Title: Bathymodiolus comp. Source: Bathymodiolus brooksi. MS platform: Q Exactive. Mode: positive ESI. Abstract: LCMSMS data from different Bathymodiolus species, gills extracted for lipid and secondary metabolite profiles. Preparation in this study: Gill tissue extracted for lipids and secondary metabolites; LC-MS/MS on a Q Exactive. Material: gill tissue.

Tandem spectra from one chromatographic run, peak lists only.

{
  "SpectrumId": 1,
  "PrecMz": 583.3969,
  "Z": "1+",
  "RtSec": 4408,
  "peaks": [[66.9284,6],[80.9484,5],[90.9772,14],[107.9673,2],[158.9642,8],[216.9226,2],[226.9517,9],[243.9424,1],[515.2635,5],[583.3975,100]]
}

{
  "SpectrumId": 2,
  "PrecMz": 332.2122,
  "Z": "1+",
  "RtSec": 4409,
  "peaks": [[98.9846,3],[268.2634,4],[269.2669,9],[270.2699,30],[271.2732,3],[332.2124,100]]
}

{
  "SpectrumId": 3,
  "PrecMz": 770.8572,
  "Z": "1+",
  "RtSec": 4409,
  "peaks": [[90.9771,34],[158.9640,32],[184.0730,30],[216.9227,23],[226.9514,100],[468.7376,36],[482.7545,60],[496.7704,42],[498.7510,16],[516.7603,20]]
}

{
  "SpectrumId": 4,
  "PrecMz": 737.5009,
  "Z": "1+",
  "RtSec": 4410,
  "peaks": [[59.0499,2],[80.9484,5],[90.9772,15],[120.9662,7],[158.9645,8],[164.0081,7],[216.9223,6],[226.9516,7],[595.4692,2],[737.5023,100]]
}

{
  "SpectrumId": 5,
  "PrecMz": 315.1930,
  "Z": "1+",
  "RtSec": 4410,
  "peaks": [[90.9770,10],[102.9485,11],[144.9955,6],[163.0059,10],[240.2320,8],[254.2095,100],[254.2458,49],[255.1572,6],[255.2146,7],[269.2667,31]]
}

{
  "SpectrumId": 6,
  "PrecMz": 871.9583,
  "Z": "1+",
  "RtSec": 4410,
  "peaks": [[90.9772,33],[146.9819,22],[158.9646,20],[216.9231,14],[226.9515,34],[423.8318,17],[481.8761,28],[483.8557,13],[495.8897,100],[496.8893,14]]
}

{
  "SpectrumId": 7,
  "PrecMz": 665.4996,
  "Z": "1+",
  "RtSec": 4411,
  "peaks": [[90.9771,10],[130.0030,20],[148.0134,100],[158.9642,5],[216.9229,5],[226.9517,8],[540.4752,57],[541.4790,10],[558.4858,73],[559.4890,10]]
}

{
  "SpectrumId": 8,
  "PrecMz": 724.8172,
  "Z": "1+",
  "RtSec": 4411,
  "peaks": [[80.9484,33],[90.9771,100],[158.9641,58],[216.9226,42],[226.9514,57],[454.7230,50],[456.7014,27],[468.7385,65],[482.7552,62],[590.7197,27]]
}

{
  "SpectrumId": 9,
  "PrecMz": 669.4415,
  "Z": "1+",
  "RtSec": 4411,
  "peaks": [[80.9481,38],[82.9454,11],[90.9770,100],[158.9639,65],[216.9222,41],[218.9198,8],[226.9516,68],[279.9242,8],[589.4247,25],[669.4353,79]]
}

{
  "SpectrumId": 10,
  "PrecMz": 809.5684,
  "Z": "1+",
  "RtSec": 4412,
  "peaks": [[86.0970,17],[90.9771,20],[146.9818,37],[179.0311,15],[216.9229,20],[226.9511,18],[244.0703,19],[287.0884,11],[735.5319,100],[736.5371,24]]
}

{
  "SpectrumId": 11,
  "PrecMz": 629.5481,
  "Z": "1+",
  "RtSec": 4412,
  "peaks": [[80.9485,33],[90.9771,55],[158.9638,28],[216.9230,21],[226.9518,44],[240.2323,95],[268.2635,100],[301.1415,29],[301.2854,24],[329.3160,27]]
}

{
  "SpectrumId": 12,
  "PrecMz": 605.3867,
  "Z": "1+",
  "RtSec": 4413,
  "peaks": [[80.9485,8],[82.9453,2],[90.9772,8],[158.9643,4],[206.8938,3],[216.9224,11],[226.9516,4],[272.9459,1],[564.6828,1],[605.3871,100]]
}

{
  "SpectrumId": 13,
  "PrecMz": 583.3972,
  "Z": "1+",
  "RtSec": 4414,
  "peaks": [[80.9484,7],[82.9456,2],[90.9771,12],[101.0601,1],[107.9672,3],[158.9642,9],[216.9225,1],[226.9518,6],[515.2647,6],[583.3971,100]]
}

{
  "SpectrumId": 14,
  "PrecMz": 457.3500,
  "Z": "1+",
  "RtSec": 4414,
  "peaks": [[59.0501,4],[80.9485,5],[90.9772,7],[129.0524,11],[203.8820,2],[220.8841,4],[268.9051,2],[275.9393,3],[294.9563,4],[457.3502,100]]
}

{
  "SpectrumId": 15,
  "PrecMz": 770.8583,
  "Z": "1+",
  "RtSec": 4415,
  "peaks": [[90.9771,29],[158.9639,27],[184.0732,29],[216.9227,16],[226.9515,100],[468.7379,29],[482.7541,58],[496.7705,40],[498.7485,20],[516.7585,22]]
}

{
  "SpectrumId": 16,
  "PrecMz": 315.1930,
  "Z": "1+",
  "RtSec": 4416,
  "peaks": [[90.9771,9],[102.9487,8],[144.9951,6],[163.0058,9],[240.2335,6],[254.2095,100],[254.2458,54],[255.1565,9],[255.2141,7],[269.2670,29]]
}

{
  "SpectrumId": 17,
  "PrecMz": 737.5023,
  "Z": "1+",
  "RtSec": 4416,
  "peaks": [[80.9485,5],[82.9454,3],[90.9772,15],[120.9665,7],[158.9641,9],[164.0086,7],[216.9232,5],[226.9517,9],[595.4716,3],[737.5020,100]]
}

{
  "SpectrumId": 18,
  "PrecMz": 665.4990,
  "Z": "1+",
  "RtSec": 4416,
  "peaks": [[90.9771,10],[130.0030,22],[148.0134,100],[158.9643,5],[198.9566,5],[226.9512,8],[540.4757,55],[541.4780,9],[558.4858,77],[559.4889,13]]
}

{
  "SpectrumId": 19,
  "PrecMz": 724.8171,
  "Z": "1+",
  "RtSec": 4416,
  "peaks": [[90.9771,100],[158.9642,46],[216.9220,43],[226.9514,62],[454.7223,45],[468.7369,62],[482.7545,60],[502.7461,33],[562.6903,41],[576.7054,33]]
}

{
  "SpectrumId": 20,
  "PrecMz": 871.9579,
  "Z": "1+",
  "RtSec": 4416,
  "peaks": [[66.9945,18],[80.9483,17],[90.9772,27],[146.9817,19],[158.9640,18],[226.9517,30],[423.8311,18],[481.8731,32],[495.8900,100],[496.8892,17]]
}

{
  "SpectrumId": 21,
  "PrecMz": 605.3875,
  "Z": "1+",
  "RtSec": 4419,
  "peaks": [[80.9485,6],[82.9456,1],[90.9772,7],[128.9537,1],[158.9638,4],[206.8933,3],[216.9227,11],[226.9518,3],[605.3881,100]]
}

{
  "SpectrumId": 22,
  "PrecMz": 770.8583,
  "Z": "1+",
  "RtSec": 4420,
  "peaks": [[90.9771,39],[158.9642,30],[184.0734,35],[216.9228,21],[226.9514,100],[468.7388,35],[482.7542,61],[496.7694,51],[498.7483,20],[572.8231,19]]
}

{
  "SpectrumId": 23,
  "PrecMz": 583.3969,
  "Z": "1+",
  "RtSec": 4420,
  "peaks": [[80.9482,6],[82.9454,1],[90.9771,11],[107.9670,2],[158.9649,6],[216.9225,1],[226.9511,9],[243.9424,1],[515.2623,7],[583.3970,100]]
}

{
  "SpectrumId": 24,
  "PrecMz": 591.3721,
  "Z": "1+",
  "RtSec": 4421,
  "peaks": [[80.9483,5],[82.9451,1],[90.9772,11],[158.9642,5],[216.9222,3],[226.9512,4],[387.0134,1],[429.2795,1],[545.3649,5],[591.3707,100]]
}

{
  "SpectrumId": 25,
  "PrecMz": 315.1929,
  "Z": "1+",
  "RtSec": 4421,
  "peaks": [[90.9771,11],[102.9487,8],[144.9952,7],[163.0059,8],[240.2318,7],[254.2120,100],[254.2482,50],[255.2157,6],[269.2668,33],[270.2430,6]]
}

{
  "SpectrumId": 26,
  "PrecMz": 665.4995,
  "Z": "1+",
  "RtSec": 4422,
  "peaks": [[90.9771,9],[130.0029,21],[148.0134,100],[158.9640,5],[216.9228,5],[226.9516,7],[540.4755,59],[541.4784,10],[558.4857,75],[559.4894,11]]
}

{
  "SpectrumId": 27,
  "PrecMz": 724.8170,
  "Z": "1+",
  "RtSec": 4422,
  "peaks": [[80.9484,35],[90.9771,100],[158.9639,60],[216.9234,40],[226.9516,59],[454.7217,67],[456.7018,47],[468.7378,93],[482.7541,62],[562.6909,44]]
}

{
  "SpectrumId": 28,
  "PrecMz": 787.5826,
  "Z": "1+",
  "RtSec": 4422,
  "peaks": [[80.9486,9],[86.0972,5],[90.9771,18],[158.9646,7],[184.0734,41],[216.9223,10],[226.9514,16],[437.2082,5],[483.2077,3],[787.5880,100]]
}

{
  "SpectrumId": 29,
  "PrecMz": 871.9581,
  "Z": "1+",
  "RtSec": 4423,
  "peaks": [[90.9771,26],[146.9819,13],[158.9642,13],[216.9230,17],[226.9522,28],[423.8314,13],[437.8478,12],[481.8738,27],[495.8893,100],[496.8925,14]]
}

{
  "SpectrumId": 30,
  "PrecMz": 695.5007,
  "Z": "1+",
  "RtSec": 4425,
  "peaks": [[80.9481,7],[90.9771,20],[158.9640,17],[216.9226,7],[218.9196,22],[226.9514,34],[676.4953,46],[677.4919,100],[678.4971,17],[695.4945,70]]
}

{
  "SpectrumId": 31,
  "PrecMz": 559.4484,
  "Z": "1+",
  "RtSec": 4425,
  "peaks": [[59.0499,43],[80.9484,25],[82.9455,46],[90.9771,100],[117.0911,12],[158.9638,67],[218.9197,72],[226.9514,63],[439.3414,7],[559.4457,66]]
}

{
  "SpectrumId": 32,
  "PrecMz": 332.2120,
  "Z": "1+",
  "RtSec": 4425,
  "peaks": [[98.9845,3],[268.2633,4],[269.2668,9],[270.2698,32],[271.2723,3],[322.9022,2],[332.2122,100]]
}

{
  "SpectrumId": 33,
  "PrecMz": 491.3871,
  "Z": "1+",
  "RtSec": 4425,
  "peaks": [[80.9484,22],[82.9455,50],[90.9771,100],[158.9641,61],[218.9197,44],[226.9516,42],[266.9587,26],[326.8481,4],[459.2586,8],[491.3865,87]]
}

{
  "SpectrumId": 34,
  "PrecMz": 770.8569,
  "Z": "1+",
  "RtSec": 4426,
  "peaks": [[90.9771,28],[158.9640,32],[184.0732,36],[226.9514,100],[468.7380,37],[482.7539,87],[496.7704,56],[498.7487,23],[516.7606,28],[572.8218,20]]
}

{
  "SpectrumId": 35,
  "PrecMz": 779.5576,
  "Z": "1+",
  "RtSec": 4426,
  "peaks": [[90.9770,30],[146.9817,25],[226.9511,28],[271.0937,41],[705.5194,31],[719.5361,30],[733.5163,29],[747.5306,25],[748.5374,40],[749.5463,100]]
}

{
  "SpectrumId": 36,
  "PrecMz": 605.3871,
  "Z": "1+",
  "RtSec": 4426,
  "peaks": [[80.9485,6],[90.9771,6],[128.9539,1],[158.9646,4],[206.8938,1],[216.9025,1],[216.9227,11],[226.9516,3],[573.4650,3],[605.3876,100]]
}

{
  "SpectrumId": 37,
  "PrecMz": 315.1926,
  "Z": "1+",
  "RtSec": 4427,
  "peaks": [[90.9771,8],[102.9485,10],[116.9642,6],[144.9952,6],[163.0058,9],[240.2322,6],[254.2120,100],[254.2482,58],[255.2146,7],[269.2670,35]]
}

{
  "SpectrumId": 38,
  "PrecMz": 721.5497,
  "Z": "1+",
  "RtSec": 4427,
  "peaks": [[80.9484,9],[90.9771,100],[148.0135,16],[158.9637,17],[216.9234,13],[226.9516,19],[596.5362,11],[614.5468,14],[653.5637,36],[654.5684,4]]
}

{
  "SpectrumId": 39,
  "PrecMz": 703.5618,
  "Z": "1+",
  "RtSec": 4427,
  "peaks": [[59.0499,4],[80.9484,9],[90.9771,34],[158.9641,29],[216.9221,9],[219.1360,2],[226.9515,100],[227.9550,2],[685.5582,4],[703.5685,16]]
}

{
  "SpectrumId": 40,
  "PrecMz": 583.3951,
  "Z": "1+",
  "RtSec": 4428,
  "peaks": [[80.9484,6],[82.9455,2],[90.9771,14],[101.0599,2],[158.9635,9],[216.9231,2],[226.9520,8],[515.2621,10],[516.2634,2],[583.3978,100]]
}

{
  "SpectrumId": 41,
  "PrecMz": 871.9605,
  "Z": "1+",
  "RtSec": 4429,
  "peaks": [[90.9771,33],[146.9815,12],[158.9641,21],[216.9221,16],[226.9512,29],[423.8311,15],[481.8734,35],[483.8545,16],[495.8890,100],[496.8902,15]]
}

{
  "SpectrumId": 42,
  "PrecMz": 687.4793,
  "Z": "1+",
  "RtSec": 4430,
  "peaks": [[80.9486,6],[82.9455,5],[90.9771,17],[151.9855,2],[158.9641,10],[169.9953,21],[216.9237,7],[218.9196,7],[226.9513,10],[687.4807,100]]
}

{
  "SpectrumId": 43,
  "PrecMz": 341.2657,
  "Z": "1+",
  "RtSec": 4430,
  "peaks": [[90.9772,16],[91.0581,4],[204.9566,3],[208.8835,3],[220.8844,5],[234.8990,3],[248.9153,9],[280.2276,5],[330.9334,4],[341.2661,100]]
}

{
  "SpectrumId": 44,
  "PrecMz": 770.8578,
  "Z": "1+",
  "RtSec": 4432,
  "peaks": [[90.9770,29],[158.9639,36],[184.0734,28],[226.9515,100],[468.7380,36],[482.7543,75],[496.7700,56],[498.7491,27],[516.7585,24],[572.8223,20]]
}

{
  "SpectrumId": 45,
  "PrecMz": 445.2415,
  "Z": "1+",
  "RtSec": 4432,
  "peaks": [[73.0474,10],[90.9771,20],[91.0578,42],[167.0555,24],[220.8839,8],[294.9572,8],[345.1880,100],[346.1910,9],[359.0283,53],[360.0288,10]]
}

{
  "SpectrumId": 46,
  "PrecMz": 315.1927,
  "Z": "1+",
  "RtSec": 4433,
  "peaks": [[90.9772,8],[102.9486,8],[144.9950,6],[163.0058,11],[240.2315,7],[254.2118,100],[254.2479,54],[255.1564,6],[269.2666,33],[270.2430,6]]
}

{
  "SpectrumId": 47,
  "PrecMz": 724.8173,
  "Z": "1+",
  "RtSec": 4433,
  "peaks": [[90.9771,100],[158.9638,60],[216.9225,43],[226.9508,61],[454.7218,83],[456.7029,53],[468.7387,74],[482.7547,90],[562.6923,48],[576.7073,50]]
}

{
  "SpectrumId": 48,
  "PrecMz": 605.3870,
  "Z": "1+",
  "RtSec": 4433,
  "peaks": [[80.9485,6],[82.9451,2],[90.9771,7],[128.9531,1],[158.9638,3],[206.8945,3],[216.9225,12],[226.9518,4],[423.8831,1],[605.3873,100]]
}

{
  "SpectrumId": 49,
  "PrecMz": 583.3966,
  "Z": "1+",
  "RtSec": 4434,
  "peaks": [[80.9485,5],[90.9771,15],[107.9672,2],[158.9637,6],[216.9226,2],[226.9511,9],[243.9431,1],[491.2895,1],[515.2620,6],[583.3973,100]]
}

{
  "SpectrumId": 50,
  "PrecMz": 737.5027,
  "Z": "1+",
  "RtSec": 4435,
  "peaks": [[80.9485,6],[82.9454,2],[90.9771,14],[120.9663,6],[158.9642,9],[164.0083,7],[216.9225,7],[226.9514,9],[595.4679,2],[737.5028,100]]
}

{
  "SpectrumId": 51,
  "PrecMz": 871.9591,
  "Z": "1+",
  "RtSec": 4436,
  "peaks": [[66.9960,21],[90.9770,37],[146.9818,15],[158.9638,21],[216.9228,14],[226.9515,25],[423.8330,15],[437.8483,16],[481.8728,30],[495.8891,100]]
}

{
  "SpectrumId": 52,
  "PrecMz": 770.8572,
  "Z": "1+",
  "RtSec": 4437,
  "peaks": [[90.9771,35],[158.9641,31],[184.0733,26],[226.9514,100],[468.7390,26],[482.7542,65],[496.7704,46],[498.7490,22],[516.7603,18],[572.8210,18]]
}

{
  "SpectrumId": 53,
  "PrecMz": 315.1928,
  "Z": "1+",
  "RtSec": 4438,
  "peaks": [[90.9771,6],[102.9485,8],[144.9947,8],[163.0058,10],[240.2326,7],[254.2119,100],[254.2481,51],[255.1566,5],[255.2139,7],[269.2667,34]]
}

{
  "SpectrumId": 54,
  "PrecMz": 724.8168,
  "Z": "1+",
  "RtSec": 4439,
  "peaks": [[80.9484,33],[90.9771,100],[158.9642,51],[216.9228,40],[226.9517,53],[454.7226,59],[468.7394,65],[482.7533,88],[502.7417,39],[562.6945,37]]
}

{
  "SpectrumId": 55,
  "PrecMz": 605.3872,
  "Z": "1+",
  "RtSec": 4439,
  "peaks": [[66.9275,4],[80.9485,8],[90.9771,8],[128.9536,1],[158.9642,4],[206.8939,3],[216.9227,10],[218.9209,1],[226.9517,4],[605.3869,100]]
}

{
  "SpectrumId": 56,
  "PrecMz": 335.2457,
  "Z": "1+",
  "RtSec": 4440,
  "peaks": [[62.9825,18],[66.9448,9],[80.9484,19],[82.9454,8],[90.9771,17],[208.8836,8],[219.8749,11],[238.2164,61],[274.1931,100],[303.1407,33]]
}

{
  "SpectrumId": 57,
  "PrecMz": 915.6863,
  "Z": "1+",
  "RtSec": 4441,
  "peaks": [[90.9770,38],[158.9642,25],[216.9228,25],[226.9513,46],[271.0942,33],[855.6596,28],[869.6440,30],[884.6682,29],[885.6711,100],[886.6702,27]]
}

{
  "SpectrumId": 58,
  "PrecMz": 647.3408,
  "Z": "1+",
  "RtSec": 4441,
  "peaks": [[62.9825,2],[80.9485,11],[82.9454,3],[90.9771,33],[158.9637,14],[198.9562,2],[216.9226,7],[226.9516,14],[527.3943,2],[647.3402,100]]
}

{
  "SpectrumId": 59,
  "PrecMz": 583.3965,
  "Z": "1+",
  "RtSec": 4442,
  "peaks": [[80.9484,4],[82.9454,2],[90.9771,12],[107.9671,3],[158.9639,7],[226.9516,7],[243.9416,1],[253.1058,1],[515.2631,7],[583.3970,100]]
}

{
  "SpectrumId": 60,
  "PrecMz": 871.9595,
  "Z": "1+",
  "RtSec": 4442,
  "peaks": [[66.9347,18],[90.9770,32],[158.9637,18],[216.9230,16],[226.9518,30],[423.8316,14],[481.8759,27],[483.8529,14],[495.8888,100],[496.8886,15]]
}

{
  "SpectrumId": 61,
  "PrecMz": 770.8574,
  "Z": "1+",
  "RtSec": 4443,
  "peaks": [[90.9771,32],[158.9642,29],[184.0731,24],[226.9516,100],[468.7392,39],[482.7542,71],[496.7705,60],[498.7494,25],[516.7586,26],[572.8219,21]]
}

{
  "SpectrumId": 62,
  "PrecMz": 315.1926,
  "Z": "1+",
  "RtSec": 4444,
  "peaks": [[62.9825,5],[90.9771,8],[102.9486,9],[116.9641,5],[163.0058,9],[240.2325,9],[254.2119,100],[254.2481,51],[255.2157,7],[269.2667,29]]
}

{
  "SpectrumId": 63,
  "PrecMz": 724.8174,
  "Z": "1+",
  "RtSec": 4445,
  "peaks": [[90.9771,100],[158.9641,44],[216.9227,38],[226.9514,49],[454.7228,82],[456.7007,47],[468.7385,85],[482.7550,78],[562.6904,46],[576.7070,46]]
}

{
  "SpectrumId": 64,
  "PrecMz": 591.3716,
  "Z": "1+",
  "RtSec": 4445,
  "peaks": [[80.9484,7],[90.9770,12],[158.9643,7],[216.9218,4],[226.9509,4],[387.0120,1],[454.9929,1],[545.3616,4],[546.3645,1],[591.3708,100]]
}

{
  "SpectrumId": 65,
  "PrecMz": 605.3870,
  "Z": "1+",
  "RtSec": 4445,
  "peaks": [[80.9485,7],[82.9454,1],[90.9771,9],[158.9639,5],[178.0078,1],[206.8937,3],[216.9227,11],[218.9199,1],[226.9516,4],[605.3879,100]]
}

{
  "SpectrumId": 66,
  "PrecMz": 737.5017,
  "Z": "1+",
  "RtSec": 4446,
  "peaks": [[59.0499,2],[80.9484,5],[90.9771,18],[120.9666,5],[158.9640,8],[164.0089,6],[216.9231,6],[226.9514,11],[596.4742,3],[737.5027,100]]
}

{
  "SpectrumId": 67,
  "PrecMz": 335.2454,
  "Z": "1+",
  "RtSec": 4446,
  "peaks": [[62.9824,24],[80.9483,21],[90.9770,17],[102.9487,8],[132.9590,9],[219.8758,14],[226.8936,8],[238.2166,70],[274.1930,100],[303.1409,41]]
}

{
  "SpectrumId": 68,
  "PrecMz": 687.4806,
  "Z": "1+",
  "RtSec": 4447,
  "peaks": [[80.9484,10],[82.9455,2],[90.9770,21],[151.9852,4],[158.9641,10],[169.9953,21],[216.9229,8],[218.9194,7],[226.9514,12],[687.4811,100]]
}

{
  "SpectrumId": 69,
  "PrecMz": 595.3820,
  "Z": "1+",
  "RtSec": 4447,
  "peaks": [[62.9825,2],[80.9484,14],[82.9455,2],[90.9772,27],[128.9535,2],[158.9643,9],[216.9225,9],[226.9512,8],[309.2049,5],[595.3800,100]]
}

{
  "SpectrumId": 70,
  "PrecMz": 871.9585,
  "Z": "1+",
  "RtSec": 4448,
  "peaks": [[90.9771,36],[146.9819,16],[158.9641,28],[216.9230,22],[226.9517,32],[423.8335,24],[469.8380,14],[481.8730,28],[495.8897,100],[496.8928,20]]
}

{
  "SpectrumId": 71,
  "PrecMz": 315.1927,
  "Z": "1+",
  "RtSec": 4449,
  "peaks": [[90.9769,8],[102.9486,11],[144.9947,7],[163.0055,11],[240.2330,7],[254.2117,100],[254.2480,51],[255.1586,5],[255.2145,6],[269.2665,34]]
}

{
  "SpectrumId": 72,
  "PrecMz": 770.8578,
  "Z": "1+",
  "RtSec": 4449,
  "peaks": [[90.9770,29],[158.9641,30],[184.0731,25],[216.9224,20],[226.9513,100],[468.7392,32],[482.7538,63],[496.7697,44],[498.7473,18],[516.7593,26]]
}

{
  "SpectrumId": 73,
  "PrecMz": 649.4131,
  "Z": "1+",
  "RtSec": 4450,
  "peaks": [[80.9485,12],[82.9452,2],[90.9770,28],[158.9638,14],[216.9226,8],[226.9510,17],[240.9679,5],[308.8893,2],[603.4136,4],[649.4197,100]]
}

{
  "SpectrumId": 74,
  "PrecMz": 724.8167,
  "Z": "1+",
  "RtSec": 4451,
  "peaks": [[80.9484,48],[90.9770,99],[158.9642,58],[226.9513,64],[454.7231,91],[468.7387,100],[482.7533,84],[484.7307,53],[562.6889,52],[576.7073,52]]
}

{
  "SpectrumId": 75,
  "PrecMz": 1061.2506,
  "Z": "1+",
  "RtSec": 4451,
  "peaks": [[80.9484,2],[90.9771,9],[146.9826,1],[158.9640,7],[216.9224,4],[226.9515,8],[687.4805,1],[732.4552,1],[786.5109,1],[1061.2490,100]]
}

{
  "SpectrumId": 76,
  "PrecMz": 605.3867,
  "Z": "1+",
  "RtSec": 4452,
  "peaks": [[80.9483,7],[82.9450,2],[90.9771,7],[128.9535,1],[158.9640,4],[206.8938,3],[216.9226,11],[226.9513,3],[605.3868,100]]
}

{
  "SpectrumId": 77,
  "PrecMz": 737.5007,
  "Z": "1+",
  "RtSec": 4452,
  "peaks": [[80.9484,6],[82.9454,2],[90.9770,16],[120.9661,7],[158.9637,7],[164.0085,7],[216.9231,4],[226.9516,10],[596.4717,3],[737.5023,100]]
}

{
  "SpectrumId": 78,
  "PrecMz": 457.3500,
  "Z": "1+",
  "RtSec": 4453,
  "peaks": [[59.0499,2],[80.9483,6],[90.9771,7],[107.9671,2],[129.0522,8],[220.8840,2],[275.9389,2],[294.9571,3],[308.9737,2],[457.3502,100]]
}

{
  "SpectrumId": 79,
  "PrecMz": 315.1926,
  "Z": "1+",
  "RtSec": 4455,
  "peaks": [[102.9484,10],[144.9948,6],[163.0056,12],[240.2312,8],[254.2118,100],[254.2480,54],[255.1561,6],[255.2149,6],[269.2665,35],[270.2454,6]]
}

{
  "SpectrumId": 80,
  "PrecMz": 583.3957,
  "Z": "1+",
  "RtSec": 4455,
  "peaks": [[69.0702,1],[80.9484,7],[90.9771,13],[107.9669,3],[158.9642,7],[226.9513,8],[237.0577,1],[243.9429,4],[515.2633,6],[583.3966,100]]
}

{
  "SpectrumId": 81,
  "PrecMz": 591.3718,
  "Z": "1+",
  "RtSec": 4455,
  "peaks": [[80.9484,6],[82.9452,1],[90.9771,13],[158.9640,5],[200.9516,1],[216.9219,4],[226.9509,5],[387.0123,3],[545.3605,5],[591.3701,100]]
}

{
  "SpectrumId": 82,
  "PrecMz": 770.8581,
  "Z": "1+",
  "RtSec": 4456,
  "peaks": [[90.9770,32],[158.9641,27],[184.0734,19],[216.9229,18],[226.9514,100],[468.7393,36],[482.7542,76],[496.7699,51],[498.7500,23],[516.7595,21]]
}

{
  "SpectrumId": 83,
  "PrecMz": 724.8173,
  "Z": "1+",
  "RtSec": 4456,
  "peaks": [[90.9771,100],[158.9641,54],[216.9223,51],[226.9512,50],[454.7241,80],[456.7004,45],[468.7368,97],[482.7549,75],[484.7310,48],[576.7053,51]]
}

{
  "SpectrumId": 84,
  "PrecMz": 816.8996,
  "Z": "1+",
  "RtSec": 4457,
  "peaks": [[90.9770,82],[216.9227,37],[226.9511,69],[386.7841,42],[400.7961,35],[414.8173,33],[423.8318,33],[448.8213,34],[495.8896,100],[538.4617,37]]
}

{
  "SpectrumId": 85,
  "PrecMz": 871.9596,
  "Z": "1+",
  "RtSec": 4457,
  "peaks": [[80.9483,14],[90.9771,28],[146.9820,15],[158.9640,24],[216.9218,18],[226.9521,28],[423.8314,14],[481.8716,29],[483.8542,15],[495.8897,100]]
}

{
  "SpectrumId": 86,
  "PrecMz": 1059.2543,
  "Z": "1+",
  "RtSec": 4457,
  "peaks": [[80.9484,16],[90.9771,49],[158.9641,33],[216.9233,21],[226.9516,44],[687.4799,11],[786.5021,16],[787.5062,12],[796.5162,11],[1059.2487,100]]
}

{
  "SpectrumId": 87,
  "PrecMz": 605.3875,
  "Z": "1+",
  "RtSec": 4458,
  "peaks": [[80.9484,7],[82.9454,1],[90.9770,7],[128.9537,1],[158.9641,3],[206.8944,3],[216.9227,10],[218.9205,1],[226.9510,4],[605.3871,100]]
}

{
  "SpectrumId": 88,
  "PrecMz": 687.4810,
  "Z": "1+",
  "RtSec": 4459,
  "peaks": [[80.9484,8],[82.9456,2],[90.9771,18],[151.9852,4],[158.9636,9],[169.9953,19],[216.9229,8],[218.9203,7],[226.9512,10],[687.4824,100]]
}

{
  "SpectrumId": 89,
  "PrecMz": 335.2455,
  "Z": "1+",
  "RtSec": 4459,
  "peaks": [[62.9825,20],[80.9483,21],[82.9454,8],[90.9771,16],[132.9586,9],[219.8761,12],[238.2165,69],[274.1930,100],[303.1411,42],[320.9061,9]]
}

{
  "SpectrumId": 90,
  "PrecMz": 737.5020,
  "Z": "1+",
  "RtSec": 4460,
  "peaks": [[80.9486,6],[90.9770,19],[120.9665,4],[158.9641,10],[164.0083,7],[216.9238,6],[226.9516,12],[595.4712,6],[596.4766,5],[737.5026,100]]
}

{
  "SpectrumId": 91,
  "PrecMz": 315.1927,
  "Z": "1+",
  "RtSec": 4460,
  "peaks": [[90.9771,10],[102.9485,7],[163.0055,11],[240.2328,8],[254.2121,100],[254.2483,56],[255.2162,7],[268.2634,6],[269.2666,35],[270.2429,6]]
}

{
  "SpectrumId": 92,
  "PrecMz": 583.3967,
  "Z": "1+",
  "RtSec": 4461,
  "peaks": [[80.9483,4],[82.9454,2],[90.9771,11],[101.0606,1],[158.9637,6],[216.9227,1],[226.9522,7],[515.2636,5],[516.2691,1],[583.3971,100]]
}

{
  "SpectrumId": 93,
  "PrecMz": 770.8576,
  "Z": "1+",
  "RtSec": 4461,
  "peaks": [[90.9770,27],[158.9640,28],[216.9226,19],[226.9514,100],[468.7378,40],[482.7537,68],[496.7705,52],[498.7497,22],[516.7599,26],[572.8211,18]]
}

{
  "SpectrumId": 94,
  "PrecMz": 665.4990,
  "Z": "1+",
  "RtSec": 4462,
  "peaks": [[90.9772,11],[130.0029,20],[148.0134,100],[158.9645,6],[216.9225,5],[226.9515,10],[540.4753,53],[541.4790,8],[558.4857,70],[559.4897,11]]
}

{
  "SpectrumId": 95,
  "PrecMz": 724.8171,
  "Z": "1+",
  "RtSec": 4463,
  "peaks": [[90.9771,95],[158.9641,61],[216.9226,42],[226.9518,54],[454.7231,100],[456.7018,57],[468.7393,88],[482.7550,88],[562.6917,43],[576.7051,41]]
}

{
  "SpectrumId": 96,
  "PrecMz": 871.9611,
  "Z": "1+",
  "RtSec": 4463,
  "peaks": [[80.9484,14],[90.9771,36],[146.9818,14],[158.9639,20],[216.9230,19],[226.9512,33],[423.8314,15],[481.8733,34],[495.8893,100],[496.8925,17]]
}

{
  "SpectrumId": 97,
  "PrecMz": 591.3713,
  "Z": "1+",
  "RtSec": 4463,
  "peaks": [[80.9482,4],[82.9452,1],[90.9770,10],[158.9633,2],[216.9211,4],[226.9511,5],[387.0088,1],[405.8716,1],[545.3607,4],[591.3701,100]]
}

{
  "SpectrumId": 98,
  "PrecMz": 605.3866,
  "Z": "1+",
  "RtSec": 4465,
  "peaks": [[80.9484,6],[82.9453,2],[90.9770,8],[128.9534,1],[158.9641,5],[206.8939,2],[216.9226,13],[218.9189,1],[226.9513,4],[605.3872,100]]
}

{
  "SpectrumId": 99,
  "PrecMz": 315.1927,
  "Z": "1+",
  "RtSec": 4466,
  "peaks": [[90.9773,6],[102.9485,9],[144.9949,6],[163.0057,7],[240.2321,8],[254.2120,100],[254.2482,49],[255.1570,5],[255.2140,7],[269.2666,32]]
}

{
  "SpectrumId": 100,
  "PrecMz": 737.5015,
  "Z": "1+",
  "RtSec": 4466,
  "peaks": [[80.9482,6],[90.9771,15],[120.9665,6],[158.9642,7],[164.0081,7],[216.9234,6],[226.9512,12],[595.4726,4],[596.4711,2],[737.5018,100]]
}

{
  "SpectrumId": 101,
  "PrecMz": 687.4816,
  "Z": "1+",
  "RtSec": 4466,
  "peaks": [[80.9486,8],[82.9455,2],[90.9771,17],[151.9854,4],[158.9641,9],[169.9953,20],[216.9226,9],[218.9189,7],[226.9513,13],[687.4812,100]]
}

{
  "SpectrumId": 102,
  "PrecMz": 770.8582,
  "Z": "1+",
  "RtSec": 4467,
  "peaks": [[90.9770,34],[158.9640,24],[216.9233,17],[226.9514,100],[468.7393,33],[482.7546,64],[496.7704,53],[498.7493,18],[516.7593,24],[572.8217,17]]
}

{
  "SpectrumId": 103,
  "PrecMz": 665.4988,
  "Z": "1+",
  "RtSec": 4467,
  "peaks": [[80.9482,7],[90.9771,12],[130.0029,25],[148.0133,100],[158.9642,7],[226.9515,9],[540.4750,59],[541.4801,8],[558.4855,74],[559.4879,12]]
}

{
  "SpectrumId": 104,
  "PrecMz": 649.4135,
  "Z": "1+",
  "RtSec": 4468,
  "peaks": [[80.9485,8],[90.9770,27],[158.9639,18],[216.9232,8],[218.9201,2],[226.9514,16],[240.9677,2],[560.7064,2],[603.4072,2],[649.4207,100]]
}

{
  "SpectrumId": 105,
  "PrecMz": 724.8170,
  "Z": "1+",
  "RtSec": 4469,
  "peaks": [[90.9771,99],[158.9643,48],[226.9513,50],[454.7226,78],[456.7030,41],[468.7385,100],[482.7544,93],[484.7324,49],[502.7425,42],[562.6907,48]]
}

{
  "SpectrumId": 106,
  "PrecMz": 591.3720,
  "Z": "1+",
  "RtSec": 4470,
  "peaks": [[80.9483,5],[82.9451,1],[90.9772,14],[158.9639,6],[216.9222,4],[226.9518,7],[387.0119,1],[443.0465,1],[545.3658,4],[591.3704,100]]
}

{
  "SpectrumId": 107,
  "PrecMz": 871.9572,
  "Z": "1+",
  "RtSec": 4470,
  "peaks": [[80.9484,13],[90.9770,36],[158.9637,18],[226.9515,29],[437.8481,16],[469.8377,17],[481.8730,31],[483.8556,13],[495.8899,100],[496.8901,15]]
}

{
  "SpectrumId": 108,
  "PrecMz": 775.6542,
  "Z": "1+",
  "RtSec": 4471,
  "peaks": [[80.9484,7],[90.9771,19],[120.9666,10],[158.9639,12],[164.0081,9],[184.0736,6],[216.9227,9],[226.9510,16],[465.3704,100],[466.3732,15]]
}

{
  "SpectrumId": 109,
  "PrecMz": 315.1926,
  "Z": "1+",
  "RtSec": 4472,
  "peaks": [[62.9826,6],[90.9771,6],[102.9486,8],[144.9949,6],[163.0059,8],[240.2326,8],[254.2118,100],[254.2480,47],[255.2160,8],[269.2668,30]]
}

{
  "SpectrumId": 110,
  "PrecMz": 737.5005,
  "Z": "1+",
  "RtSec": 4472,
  "peaks": [[80.9484,5],[90.9771,18],[120.9664,5],[158.9641,8],[164.0082,7],[216.9230,7],[226.9516,9],[339.1560,1],[596.4719,3],[737.5021,100]]
}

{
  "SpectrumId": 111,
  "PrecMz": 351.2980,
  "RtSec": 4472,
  "peaks": [[139.0153,10],[196.9741,2],[272.9818,7],[274.9790,11],[290.2453,100],[291.2494,7],[292.2611,5],[336.2742,5],[340.9143,3],[351.2980,13]]
}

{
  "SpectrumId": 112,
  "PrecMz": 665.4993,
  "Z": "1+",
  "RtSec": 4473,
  "peaks": [[90.9772,9],[130.0030,24],[148.0134,100],[158.9639,7],[198.9562,7],[226.9510,8],[540.4753,61],[541.4780,7],[558.4855,75],[559.4892,10]]
}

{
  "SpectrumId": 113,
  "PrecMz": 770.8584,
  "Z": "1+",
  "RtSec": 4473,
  "peaks": [[90.9772,34],[158.9642,30],[184.0737,21],[216.9228,21],[226.9516,100],[468.7389,44],[482.7545,79],[496.7709,55],[498.7489,27],[516.7592,32]]
}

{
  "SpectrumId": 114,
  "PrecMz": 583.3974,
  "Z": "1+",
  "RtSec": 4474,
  "peaks": [[80.9483,8],[90.9771,14],[107.9670,1],[158.9638,8],[216.9217,1],[226.9513,10],[243.9417,1],[458.3622,1],[515.2642,8],[583.3972,100]]
}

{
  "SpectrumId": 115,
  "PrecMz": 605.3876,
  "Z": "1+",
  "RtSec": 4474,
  "peaks": [[80.9484,6],[82.9454,1],[90.9770,7],[128.9535,1],[158.9641,4],[206.8936,3],[216.9226,11],[226.9512,5],[423.8848,1],[605.3870,100]]
}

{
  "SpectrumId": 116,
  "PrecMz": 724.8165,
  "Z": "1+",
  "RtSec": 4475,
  "peaks": [[90.9772,84],[158.9639,42],[226.9514,52],[454.7232,80],[456.7019,47],[468.7379,80],[482.7534,100],[484.7340,44],[562.6916,51],[576.7097,45]]
}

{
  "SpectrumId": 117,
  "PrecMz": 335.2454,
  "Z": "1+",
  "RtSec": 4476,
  "peaks": [[62.9825,18],[80.9484,18],[90.9772,17],[219.8755,13],[238.2164,68],[274.1933,100],[303.1415,34],[308.8076,8],[320.9058,8],[324.9001,10]]
}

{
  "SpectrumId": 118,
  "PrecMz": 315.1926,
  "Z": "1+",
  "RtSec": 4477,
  "peaks": [[62.9825,6],[90.9771,7],[102.9485,9],[144.9948,7],[163.0057,9],[240.2323,7],[254.2119,100],[254.2481,51],[255.2139,7],[269.2667,33]]
}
